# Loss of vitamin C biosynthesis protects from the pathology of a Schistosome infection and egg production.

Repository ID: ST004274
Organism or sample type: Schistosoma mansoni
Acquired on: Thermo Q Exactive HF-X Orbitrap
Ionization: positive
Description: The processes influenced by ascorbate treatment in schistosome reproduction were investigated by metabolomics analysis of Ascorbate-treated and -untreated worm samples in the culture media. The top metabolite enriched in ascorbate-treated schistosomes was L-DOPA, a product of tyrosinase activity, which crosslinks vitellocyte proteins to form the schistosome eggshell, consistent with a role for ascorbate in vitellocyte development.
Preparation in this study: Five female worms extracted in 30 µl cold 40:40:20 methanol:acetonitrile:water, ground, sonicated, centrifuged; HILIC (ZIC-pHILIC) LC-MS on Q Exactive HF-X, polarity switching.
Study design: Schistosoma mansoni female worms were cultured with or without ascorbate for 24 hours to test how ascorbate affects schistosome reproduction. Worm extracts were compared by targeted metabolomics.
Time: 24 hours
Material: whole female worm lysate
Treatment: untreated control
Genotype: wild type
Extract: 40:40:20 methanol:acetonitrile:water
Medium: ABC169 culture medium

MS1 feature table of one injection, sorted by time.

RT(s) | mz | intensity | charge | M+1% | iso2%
764 | 178.122 | 1.4e5 | - | - | -
764 | 212.101 | 1.3e5 | - | - | -
764 | 124.039 | 1.3e5 | - | - | -
764 | 225.405 | 1.2e5 | - | - | -
764 | 140.001 | 1.0e5 | - | - | -
764 | 175.146 | 9.8e4 | - | - | -
764 | 148.060 | 6.6e4 | - | - | -
766 | 372.100 | 1.3e5 | - | - | -
766 | 101.071 | 1.1e5 | - | - | -
767 | 239.105 | 9.1e5 | - | - | -
767 | 175.161 | 4.9e5 | - | - | -
767 | 125.107 | 1.3e5 | - | - | -
767 | 159.076 | 8.8e4 | - | - | -
767 | 183.061 | 6.0e4 | - | - | -
768 | 104.107 | 4.4e5 | - | - | -
768 | 212.089 | 1.3e5 | - | - | -
769 | 221.084 | 1.1e5 | - | - | -
769 | 403.179 | 1.0e5 | - | - | -
769 | 239.148 | 7.1e4 | - | - | -
769 | 194.084 | 6.4e4 | - | - | -
770 | 130.159 | 9.2e4 | - | - | -
770 | 313.175 | 6.6e4 | - | - | -
770 | 94.929 | 5.9e4 | - | - | -
771 | 199.107 | 8.7e4 | - | - | -
771 | 359.027 | 8.1e4 | - | - | -
772 | 138.054 | 8.8e4 | - | - | -
772 | 88.021 | 7.8e4 | - | - | -
774 | 124.058 | 1.2e5 | - | - | -
774 | 228.231 | 7.6e4 | - | - | -
774 | 293.988 | 7.4e4 | - | - | -
775 | 175.114 | 4.8e5 | - | - | -
775 | 213.094 | 4.7e4 | - | - | -
776 | 75.100 | 9.1e4 | - | - | -
776 | 239.027 | 6.9e4 | - | - | -
776 | 331.044 | 6.5e4 | - | - | -
777 | 150.026 | 5.2e4 | - | - | -
778 | 187.037 | 1.2e5 | - | - | -
778 | 158.154 | 7.0e4 | - | - | -
778 | 127.050 | 6.6e4 | - | - | -
778 | 152.070 | 6.4e4 | - | - | -
778 | 365.206 | 5.7e4 | - | - | -
779 | 175.115 | 6.2e5 | - | - | -
779 | 175.163 | 2.8e5 | - | - | -
779 | 128.081 | 1.3e5 | - | - | -
779 | 370.294 | 9.0e4 | - | - | -
779 | 207.017 | 8.8e4 | - | - | -
779 | 202.180 | 5.5e4 | - | - | -
781 | 252.144 | 9.2e4 | - | - | -
781 | 143.081 | 7.4e4 | - | - | -
781 | 141.065 | 6.8e4 | - | - | -
781 | 140.107 | 4.5e4 | - | - | -
782 | 385.152 | 1.6e5 | - | - | -
782 | 373.097 | 1.0e5 | - | - | -
782 | 117.102 | 7.5e4 | - | - | -
782 | 274.993 | 6.1e4 | - | - | -
783 | 299.060 | 7.3e4 | - | - | -
783 | 322.076 | 5.9e4 | - | - | -
783 | 317.934 | 5.9e4 | - | - | -
784 | 189.134 | 3.7e5 | - | - | -
784 | 206.077 | 4.7e4 | - | - | -
785 | 334.960 | 5.7e4 | - | - | -
785 | 87.044 | 5.6e4 | - | - | -
785 | 85.084 | 4.8e4 | - | - | -
786 | 112.050 | 8.6e4 | - | - | -
786 | 155.154 | 5.1e4 | - | - | -
787 | 193.133 | 6.4e4 | - | - | -
789 | 438.840 | 6.0e4 | - | - | -
789 | 210.133 | 4.5e4 | - | - | -
791 | 143.081 | 7.8e4 | - | - | -
791 | 94.065 | 5.8e4 | - | - | -
792 | 175.123 | 1.6e5 | - | - | -
792 | 821.022 | 7.7e4 | - | - | -
792 | 448.115 | 6.4e4 | - | - | -
792 | 105.074 | 3.6e4 | - | - | -
793 | 177.102 | 9.9e4 | - | - | -
793 | 331.044 | 9.8e4 | - | - | -
793 | 204.994 | 7.0e4 | - | - | -
793 | 923.531 | 6.6e4 | - | - | -
793 | 562.342 | 5.7e4 | - | - | -
794 | 699.253 | 8.0e4 | - | - | -
794 | 212.164 | 7.0e4 | - | - | -
794 | 109.101 | 3.7e4 | - | - | -
796 | 156.080 | 8.0e4 | - | - | -
796 | 297.081 | 5.7e4 | - | - | -
797 | 118.089 | 1.9e5 | - | - | -
797 | 212.101 | 1.0e5 | - | - | -
797 | 157.073 | 7.5e4 | - | - | -
797 | 202.180 | 6.6e4 | - | - | -
797 | 150.058 | 5.9e4 | - | - | -
797 | 376.936 | 3.9e4 | - | - | -
798 | 74.096 | 2.4e6 | - | - | -
798 | 212.100 | 9.9e4 | - | - | -
798 | 212.089 | 9.1e4 | - | - | -
798 | 87.055 | 6.3e4 | - | - | -
798 | 137.065 | 4.4e4 | - | - | -
798 | 190.049 | 4.3e4 | - | - | -
799 | 118.122 | 7.8e5 | - | - | -
799 | 118.110 | 1.6e5 | - | - | -
799 | 87.092 | 8.4e4 | - | - | -
799 | 333.168 | 7.5e4 | - | - | -
799 | 239.027 | 7.1e4 | - | - | -
799 | 155.081 | 7.1e4 | - | - | -
799 | 194.084 | 7.0e4 | - | - | -
799 | 257.149 | 5.8e4 | - | - | -
799 | 175.107 | 4.2e4 | - | - | -
800 | 152.070 | 6.6e4 | - | - | -
800 | 72.081 | 5.8e4 | - | - | -
800 | 386.151 | 4.4e4 | - | - | -
801 | 128.953 | 3.7e5 | - | - | -
801 | 167.081 | 6.8e4 | - | - | -
801 | 139.050 | 5.9e4 | - | - | -
801 | 118.094 | 5.8e4 | - | - | -
801 | 141.065 | 4.9e4 | - | - | -
801 | 269.106 | 3.5e4 | - | - | -
802 | 144.927 | 3.4e5 | - | - | -
802 | 403.178 | 7.7e4 | - | - | -
802 | 107.060 | 5.2e4 | - | - | -
804 | 452.879 | 1.8e5 | - | - | -
804 | 225.405 | 9.7e4 | - | - | -
805 | 109.101 | 5.7e4 | - | - | -
805 | 206.077 | 5.2e4 | - | - | -
805 | 190.071 | 3.9e4 | - | - | -
806 | 111.055 | 4.9e5 | - | - | -
806 | 198.123 | 9.3e4 | - | - | -
806 | 87.044 | 8.4e4 | - | - | -
806 | 149.070 | 7.6e4 | - | - | -
806 | 206.991 | 4.8e4 | - | - | -
807 | 83.060 | 2.3e6 | - | - | -
807 | 143.039 | 1.4e5 | - | - | -
807 | 433.330 | 5.5e4 | - | - | -
807 | 344.227 | 5.2e4 | - | - | -
807 | 284.221 | 4.0e4 | - | - | -
807 | 235.079 | 3.7e4 | - | - | -
808 | 194.154 | 9.6e4 | - | - | -
808 | 156.072 | 7.0e4 | - | - | -
808 | 205.047 | 6.0e4 | - | - | -
808 | 624.234 | 5.1e4 | - | - | -
808 | 420.317 | 4.0e4 | - | - | -
808 | 518.315 | 3.8e4 | - | - | -
809 | 105.042 | 1.4e5 | - | - | -
809 | 508.001 | 6.7e4 | - | - | -
809 | 209.153 | 6.4e4 | - | - | -
811 | 183.061 | 6.4e4 | - | - | -
812 | 390.876 | 1.7e5 | - | - | -
812 | 111.074 | 8.0e4 | - | - | -
812 | 175.124 | 7.8e4 | - | - | -
812 | 365.206 | 6.5e4 | - | - | -
812 | 258.021 | 5.5e4 | - | - | -
812 | 270.147 | 5.2e4 | - | - | -
812 | 117.066 | 5.0e4 | - | - | -
812 | 817.622 | 4.1e4 | - | - | -
813 | 111.044 | 1.1e5 | - | - | -
813 | 158.081 | 8.8e4 | - | - | -
813 | 154.044 | 6.5e4 | - | - | -
813 | 150.058 | 4.2e4 | - | - | -
813 | 216.011 | 4.0e4 | - | - | -
813 | 230.247 | 4.0e4 | - | - | -
814 | 83.060 | 2.3e6 | - | - | -
814 | 114.091 | 5.6e5 | - | - | -
814 | 145.097 | 4.7e4 | - | - | -
814 | 139.050 | 4.4e4 | - | - | -
815 | 132.065 | 1.2e5 | - | - | -
815 | 212.102 | 1.1e5 | - | - | -
815 | 590.424 | 8.5e4 | - | - | -
815 | 94.929 | 7.8e4 | - | - | -
815 | 169.097 | 4.3e4 | - | - | -
815 | 178.986 | 4.3e4 | - | - | -
815 | 142.086 | 4.2e4 | - | - | -
816 | 156.113 | 5.3e4 | - | - | -
817 | 199.039 | 6.3e4 | - | - | -
817 | 94.065 | 4.8e4 | - | - | -
817 | 211.107 | 4.3e4 | - | - | -
819 | 214.099 | 5.7e4 | - | - | -
819 | 386.152 | 5.7e4 | - | - | -
820 | 280.983 | 9.6e4 | - | - | -
820 | 256.983 | 6.7e4 | - | - | -
820 | 388.253 | 5.9e4 | - | - | -
820 | 212.153 | 5.6e4 | - | - | -
820 | 269.106 | 4.7e4 | - | - | -
820 | 245.071 | 4.5e4 | - | - | -
820 | 296.926 | 3.6e4 | - | - | -
821 | 100.112 | 1.3e5 | - | - | -
821 | 156.073 | 9.2e4 | - | - | -
821 | 239.148 | 7.3e4 | - | - | -
821 | 122.078 | 7.2e4 | - | - | -
821 | 122.056 | 6.3e4 | - | - | -
821 | 80.948 | 5.9e4 | - | - | -
821 | 76.076 | 5.1e4 | - | - | -
821 | 96.922 | 4.6e4 | - | - | -
821 | 452.321 | 3.7e4 | - | - | -
822 | 185.050 | 1.3e5 | - | - | -
822 | 265.007 | 6.4e4 | - | - | -
822 | 262.977 | 5.9e4 | - | - | -
823 | 74.096 | 2.6e6 | - | - | -
823 | 393.947 | 6.8e4 | - | - | -
823 | 122.106 | 5.4e4 | - | - | -
824 | 156.080 | 9.5e4 | - | - | -
824 | 156.040 | 6.6e4 | - | - | -
824 | 508.001 | 6.3e4 | - | - | -
824 | 202.180 | 6.0e4 | - | - | -
824 | 164.091 | 5.1e4 | - | - | -
826 | 118.065 | 6.3e4 | - | - | -
826 | 87.092 | 5.7e4 | - | - | -
826 | 123.080 | 4.3e4 | - | - | -
826 | 137.065 | 3.7e4 | - | - | -
826 | 190.049 | 3.6e4 | - | - | -
827 | 225.407 | 6.6e4 | - | - | -
827 | 454.813 | 4.2e4 | - | - | -
827 | 85.084 | 4.0e4 | - | - | -
828 | 262.887 | 1.1e5 | - | - | -
828 | 297.081 | 5.6e4 | - | - | -
828 | 204.086 | 5.2e4 | - | - | -
828 | 212.038 | 4.4e4 | - | - | -
829 | 140.106 | 3.7e4 | - | - | -
829 | 315.970 | 3.3e4 | - | - | -
830 | 257.932 | 2.9e5 | - | - | -
830 | 178.986 | 3.6e4 | - | - | -
831 | 93.044 | 1.0e5 | - | - | -
831 | 197.016 | 8.5e4 | - | - | -
831 | 82.065 | 7.8e4 | - | - | -
831 | 167.048 | 7.4e4 | - | - | -
831 | 428.035 | 7.4e4 | - | - | -
833 | 83.060 | 2.3e6 | - | - | -
833 | 72.044 | 7.9e4 | - | - | -
833 | 109.101 | 7.1e4 | - | - | -
833 | 150.058 | 6.9e4 | - | - | -
833 | 118.064 | 5.5e4 | - | - | -
834 | 91.054 | 5.0e5 | - | - | -
834 | 431.084 | 1.0e5 | - | - | -
834 | 194.083 | 6.6e4 | - | - | -
834 | 239.138 | 5.3e4 | - | - | -
834 | 82.052 | 3.4e4 | - | - | -
835 | 225.042 | 1.2e5 | - | - | -
835 | 159.112 | 1.0e5 | - | - | -
836 | 226.179 | 1.9e5 | - | - | -
836 | 212.100 | 1.4e5 | - | - | -
836 | 344.227 | 6.9e4 | - | - | -
836 | 205.047 | 6.6e4 | - | - | -
836 | 211.107 | 5.3e4 | - | - | -
836 | 244.190 | 4.8e4 | - | - | -
837 | 405.198 | 1.2e5 | - | - | -
837 | 212.089 | 1.2e5 | - | - | -
837 | 150.112 | 9.2e4 | - | - | -
837 | 87.055 | 7.4e4 | - | - | -
837 | 157.097 | 6.3e4 | - | - | -
837 | 634.450 | 4.6e4 | - | - | -
837 | 213.094 | 4.1e4 | - | - | -
837 | 153.064 | 3.6e4 | - | - | -
838 | 114.066 | 1.8e5 | - | - | -
838 | 164.091 | 7.3e4 | - | - | -
838 | 100.039 | 6.3e4 | - | - | -
838 | 262.977 | 3.7e4 | - | - | -
838 | 536.858 | 3.7e4 | - | - | -
839 | 346.981 | 1.1e5 | - | - | -
839 | 155.154 | 6.7e4 | - | - | -
839 | 161.050 | 5.3e4 | - | - | -
839 | 206.077 | 3.6e4 | - | - | -
839 | 126.066 | 3.2e4 | - | - | -
841 | 299.061 | 8.0e4 | - | - | -
841 | 108.044 | 6.3e4 | - | - | -
841 | 139.050 | 6.1e4 | - | - | -
841 | 166.050 | 5.7e4 | - | - | -
841 | 572.826 | 5.6e4 | - | - | -
841 | 166.107 | 5.3e4 | - | - | -
841 | 158.153 | 4.9e4 | - | - | -
841 | 95.043 | 4.5e4 | - | - | -
841 | 85.084 | 4.2e4 | - | - | -
842 | 386.152 | 7.5e4 | - | - | -
842 | 145.008 | 7.0e4 | - | - | -
842 | 624.233 | 5.2e4 | - | - | -
842 | 245.071 | 4.9e4 | - | - | -
842 | 194.997 | 4.8e4 | - | - | -
843 | 202.107 | 7.5e4 | - | - | -
843 | 322.077 | 7.0e4 | - | - | -
843 | 393.947 | 6.3e4 | - | - | -
843 | 699.254 | 6.0e4 | - | - | -
843 | 269.106 | 5.8e4 | - | - | -
844 | 590.424 | 7.0e4 | - | - | -
844 | 228.064 | 5.2e4 | - | - | -
844 | 105.070 | 4.7e4 | - | - | -
845 | 194.084 | 7.0e4 | - | - | -
845 | 313.175 | 6.8e4 | - | - | -
845 | 181.097 | 6.5e4 | - | - | -
845 | 154.044 | 6.5e4 | - | - | -
845 | 420.317 | 6.1e4 | - | - | -
845 | 250.037 | 5.7e4 | - | - | -
845 | 370.981 | 5.1e4 | - | - | -
845 | 123.080 | 4.3e4 | - | - | -
845 | 459.349 | 3.7e4 | - | - | -
845 | 142.086 | 3.6e4 | - | - | -
846 | 264.011 | 2.0e5 | - | - | -
846 | 146.980 | 1.5e5 | - | - | -
846 | 367.910 | 8.2e4 | - | - | -
846 | 148.060 | 7.9e4 | - | - | -
846 | 81.033 | 6.6e4 | - | - | -
846 | 438.840 | 5.8e4 | - | - | -
846 | 83.049 | 5.3e4 | - | - | -
846 | 300.470 | 4.5e4 | - | - | -
846 | 433.329 | 4.4e4 | - | - | -
846 | 118.078 | 3.5e4 | - | - | -
848 | 222.000 | 7.4e5 | - | - | -
848 | 146.081 | 4.9e5 | - | - | -
848 | 97.039 | 2.1e5 | - | - | -
848 | 281.967 | 2.1e5 | - | - | -
848 | 212.100 | 1.6e5 | - | - | -
848 | 225.404 | 9.2e4 | - | - | -
848 | 257.967 | 8.6e4 | - | - | -
848 | 156.073 | 7.2e4 | - | - | -
848 | 212.152 | 6.9e4 | - | - | -
848 | 105.074 | 6.4e4 | - | - | -
848 | 166.051 | 5.7e4 | - | - | -
848 | 98.071 | 5.6e4 | - | - | -
848 | 220.966 | 5.2e4 | - | - | -
849 | 157.073 | 5.7e4 | - | - | -
849 | 376.898 | 3.7e4 | - | - | -
849 | 321.912 | 3.0e4 | - | - | -
850 | 388.126 | 5.9e4 | - | - | -
850 | 216.011 | 5.2e4 | - | - | -
850 | 85.028 | 3.7e4 | - | - | -
851 | 212.089 | 7.6e4 | - | - | -
851 | 190.107 | 7.2e4 | - | - | -
851 | 171.076 | 3.4e4 | - | - | -
852 | 118.088 | 1.1e5 | - | - | -
852 | 212.164 | 7.6e4 | - | - | -
852 | 404.175 | 6.1e4 | - | - | -
852 | 262.977 | 4.5e4 | - | - | -
853 | 113.107 | 8.6e4 | - | - | -
853 | 236.148 | 4.9e4 | - | - | -
855 | 212.101 | 1.5e5 | - | - | -
855 | 140.001 | 8.8e4 | - | - | -
855 | 156.081 | 6.8e4 | - | - | -
855 | 213.123 | 6.6e4 | - | - | -
855 | 239.148 | 6.2e4 | - | - | -
855 | 122.106 | 6.1e4 | - | - | -
855 | 173.092 | 5.0e4 | - | - | -
855 | 150.058 | 4.8e4 | - | - | -
855 | 418.892 | 4.5e4 | - | - | -
855 | 298.993 | 3.3e4 | - | - | -
856 | 74.096 | 2.6e6 | - | - | -
856 | 275.977 | 2.2e5 | - | - | -
856 | 203.060 | 2.1e5 | - | - | -
856 | 124.087 | 1.7e5 | - | - | -
856 | 430.087 | 1.5e5 | - | - | -
856 | 307.017 | 9.1e4 | - | - | -
856 | 143.081 | 8.0e4 | - | - | -
856 | 155.081 | 7.4e4 | - | - | -
856 | 453.879 | 3.4e4 | - | - | -
857 | 149.023 | 5.8e5 | - | - | -
857 | 374.902 | 2.5e5 | - | - | -
857 | 447.115 | 2.3e5 | - | - | -
857 | 212.102 | 1.1e5 | - | - | -
857 | 200.128 | 7.4e4 | - | - | -
857 | 334.960 | 7.1e4 | - | - | -
857 | 699.254 | 6.5e4 | - | - | -
857 | 421.172 | 6.1e4 | - | - | -
857 | 194.084 | 5.9e4 | - | - | -
857 | 222.054 | 5.3e4 | - | - | -
857 | 92.057 | 5.2e4 | - | - | -
857 | 819.623 | 5.2e4 | - | - | -
857 | 220.966 | 4.4e4 | - | - | -
857 | 94.065 | 4.3e4 | - | - | -
857 | 328.160 | 4.1e4 | - | - | -
857 | 213.093 | 3.4e4 | - | - | -
858 | 187.037 | 2.1e5 | - | - | -
858 | 314.917 | 9.8e4 | - | - | -
858 | 317.933 | 8.8e4 | - | - | -
858 | 382.043 | 7.0e4 | - | - | -
858 | 465.143 | 6.8e4 | - | - | -
858 | 772.270 | 5.7e4 | 1 | 53 | -
858 | 141.065 | 5.7e4 | - | - | -
858 | 132.121 | 3.8e4 | - | - | -
858 | 317.988 | 3.7e4 | - | - | -
858 | 134.044 | 3.0e4 | - | - | -
859 | 106.050 | 2.1e5 | - | - | -
859 | 144.065 | 1.3e5 | - | - | -
859 | 189.073 | 1.1e5 | - | - | -
859 | 118.064 | 8.2e4 | - | - | -
859 | 182.081 | 7.9e4 | - | - | -
859 | 257.149 | 6.3e4 | - | - | -
859 | 121.064 | 6.0e4 | - | - | -
859 | 88.039 | 5.0e4 | - | - | -
859 | 186.039 | 4.9e4 | - | - | -
859 | 137.065 | 4.6e4 | - | - | -
859 | 209.153 | 3.9e4 | - | - | -
860 | 83.060 | 2.2e6 | - | - | -
860 | 221.016 | 1.0e5 | - | - | -
860 | 252.048 | 3.9e4 | - | - | -
860 | 190.071 | 3.9e4 | - | - | -
861 | 375.936 | 2.1e5 | 1 | 20 | -
861 | 239.094 | 1.6e5 | - | - | -
861 | 335.944 | 9.7e4 | - | - | -
861 | 339.970 | 8.7e4 | - | - | -
861 | 111.074 | 6.0e4 | - | - | -
861 | 148.096 | 5.8e4 | - | - | -
861 | 239.138 | 5.2e4 | - | - | -
861 | 199.038 | 4.5e4 | - | - | -
863 | 445.118 | 1.2e6 | - | - | -
863 | 351.936 | 1.8e5 | - | - | -
863 | 212.089 | 8.3e4 | - | - | -
863 | 454.814 | 7.0e4 | - | - | -
